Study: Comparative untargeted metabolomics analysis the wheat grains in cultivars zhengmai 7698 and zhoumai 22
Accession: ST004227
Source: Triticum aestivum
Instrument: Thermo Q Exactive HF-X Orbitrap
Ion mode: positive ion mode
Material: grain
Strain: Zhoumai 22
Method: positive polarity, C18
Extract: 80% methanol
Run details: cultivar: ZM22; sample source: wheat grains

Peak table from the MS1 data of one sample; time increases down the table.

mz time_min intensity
421.3437 9.14 1.5e7
333.2399 9.14 8.1e6
399.3618 9.14 7.4e6
295.2243 9.15 1.5e7
769.4985 9.15 1.3e7
437.2873 9.15 1.1e7
791.4809 9.15 1.0e7
317.2064 9.15 8.0e6
429.3726 9.15 5.1e6
441.3360 9.15 4.5e6
445.2326 9.15 4.4e6
104.1073 9.16 1.9e7
362.2460 9.16 5.9e6
793.4957 9.16 5.1e6
587.5482 9.16 4.9e6
449.3024 9.16 4.8e6
408.2415 9.17 8.9e6
669.5525 9.17 6.4e6
779.5385 9.17 4.1e6
515.3189 9.18 1.8e7
740.2664 9.18 8.1e6
770.5019 9.18 6.9e6
294.2404 9.18 4.4e6
678.2961 9.19 2.7e7
746.2836 9.19 1.7e7
271.6581 9.19 1.2e7
461.2038 9.19 1.1e7
457.2321 9.19 9.1e6
277.2154 9.19 8.4e6
814.2710 9.19 8.4e6
600.2797 9.19 5.7e6
564.3035 9.19 5.1e6
532.3263 9.19 3.9e6
281.6435 9.19 3.8e6
321.6233 9.19 3.7e6
1197.6284 9.20 1.4e7
509.3081 9.20 1.1e7
288.6520 9.20 9.8e6
441.2869 9.20 6.2e6
866.9665 9.20 4.0e6
798.9783 9.21 2.1e7
1062.1551 9.21 2.1e7
502.3287 9.21 2.0e7
835.9811 9.21 1.7e7
531.3246 9.21 1.2e7
1095.6470 9.21 9.4e6
869.9740 9.21 9.2e6
1130.1438 9.21 7.2e6
542.8195 9.21 7.0e6
903.9687 9.21 6.2e6
117.9588 9.21 6.1e6
1058.6463 9.21 5.8e6
115.5165 9.21 4.9e6
1323.8846 9.21 4.1e6
623.4388 9.21 4.0e6
135.5773 9.21 3.8e6
1321.3201 9.21 3.8e6
135.5804 9.21 3.8e6
626.2736 9.22 2.1e7
832.9727 9.22 9.4e6
588.3141 9.22 6.8e6
790.9904 9.22 5.8e6
1301.9013 9.22 5.2e6
607.8023 9.22 4.6e6
520.1229 9.22 4.6e6
321.1798 9.22 4.5e6
272.1595 9.22 4.3e6
439.2230 9.22 4.1e6
576.4164 9.22 3.9e6
559.1309 9.23 2.2e7
299.1981 9.23 6.3e6
559.4045 9.24 1.3e7
542.2569 9.24 9.0e6
520.2794 9.24 7.2e6
542.3986 9.24 7.1e6
520.4122 9.24 6.4e6
371.1012 9.24 5.5e6
469.3288 9.24 5.3e6
387.2504 9.25 1.3e7
128.1070 9.25 1.1e7
374.2665 9.25 8.0e6
503.3328 9.25 6.9e6
529.2979 9.25 5.9e6
694.2603 9.25 4.5e6
411.2861 9.26 1.0e7
558.9030 9.27 1.6e7
135.1168 9.27 1.1e7
114.0915 9.27 9.9e6
627.2771 9.27 7.9e6
263.2533 9.27 5.2e6
550.9142 9.27 4.6e6
221.6310 9.28 1.4e7
311.2564 9.28 7.2e6
133.1011 9.29 1.5e7
583.5081 9.29 9.7e6
575.4124 9.29 8.4e6
302.3176 9.29 6.0e6
1028.5842 9.29 5.4e6
663.4657 9.29 5.0e6
882.2581 9.29 3.9e6
619.2850 9.30 2.6e7
109.1014 9.30 1.8e7
280.2245 9.30 8.0e6
380.2645 9.30 6.9e6
444.3373 9.30 5.5e6
1027.5807 9.30 4.6e6
641.2668 9.31 1.4e7
280.3021 9.31 1.3e7
619.4392 9.31 8.7e6
336.2212 9.31 7.5e6
263.2152 9.31 5.2e6
302.1157 9.31 5.1e6
456.7851 9.32 5.4e6
302.1528 9.32 1.7e7
303.2318 9.32 1.6e7
443.3343 9.32 1.6e7
531.3862 9.32 1.3e7
302.2949 9.32 1.2e7
397.3097 9.32 9.3e6
263.2535 9.32 8.4e6
419.2903 9.32 6.7e6
211.1888 9.32 5.5e6
1017.5889 9.32 5.4e6
1302.9054 9.32 4.3e6
302.0939 9.32 4.1e6
302.3419 9.33 2.5e7
280.2485 9.33 2.2e7
318.2193 9.33 1.9e7
301.9193 9.33 1.7e7
432.2033 9.33 1.5e7
439.2368 9.33 1.4e7
302.3228 9.33 1.1e7
280.3495 9.33 1.1e7
566.2437 9.33 7.9e6
153.1273 9.33 7.7e6
1303.9138 9.33 6.9e6
525.8796 9.33 6.6e6
190.1672 9.33 4.8e6
718.4924 9.33 4.4e6
128.1070 9.34 2.5e7
433.2321 9.34 1.6e7
487.3604 9.34 1.3e7
302.3288 9.34 1.1e7
445.2531 9.34 1.1e7
627.4941 9.34 8.7e6
302.5759 9.34 8.1e6
107.0858 9.34 7.1e6
116.9861 9.35 2.8e7
212.2010 9.35 2.7e7
149.1325 9.35 2.1e7
313.2729 9.35 1.8e7
193.1589 9.35 1.5e7
336.7466 9.35 1.3e7
181.1587 9.35 1.3e7
292.2627 9.35 1.1e7
165.1274 9.35 1.0e7
137.1324 9.35 9.6e6
616.5040 9.35 9.6e6
425.2655 9.35 9.2e6
151.1481 9.35 8.8e6
718.1208 9.35 6.7e6
125.0961 9.35 6.7e6
137.0960 9.35 6.1e6
366.2217 9.35 6.1e6
922.7281 9.35 5.9e6
616.0030 9.35 5.6e6
411.3620 9.35 5.4e6
502.2904 9.35 5.0e6
436.2823 9.35 5.0e6
319.2143 9.35 4.9e6
205.1954 9.35 4.0e6
189.1638 9.35 2.3e7
135.1168 9.35 2.0e7
238.2165 9.35 2.0e7
123.1170 9.35 1.8e7
182.1541 9.35 1.6e7
800.5357 9.35 1.6e7
167.1431 9.35 1.1e7
154.1226 9.35 9.4e6
151.1117 9.35 7.6e6
175.1482 9.36 2.8e7
133.1012 9.36 1.9e7
459.2480 9.36 1.5e7
179.1794 9.36 1.3e7
262.2527 9.36 1.2e7
177.1638 9.36 8.3e6
286.2711 9.36 6.8e6
1277.9011 9.36 4.7e6
711.4590 9.36 4.4e6
115.0544 9.36 4.2e6
380.1877 9.36 3.9e6
161.1325 9.37 2.7e7
147.1167 9.37 2.4e7
196.1697 9.37 2.4e7
128.1071 9.37 2.3e7
318.2103 9.37 2.2e7
163.1481 9.37 2.1e7
407.2749 9.37 1.5e7
105.0702 9.37 1.3e7
219.2108 9.37 9.8e6
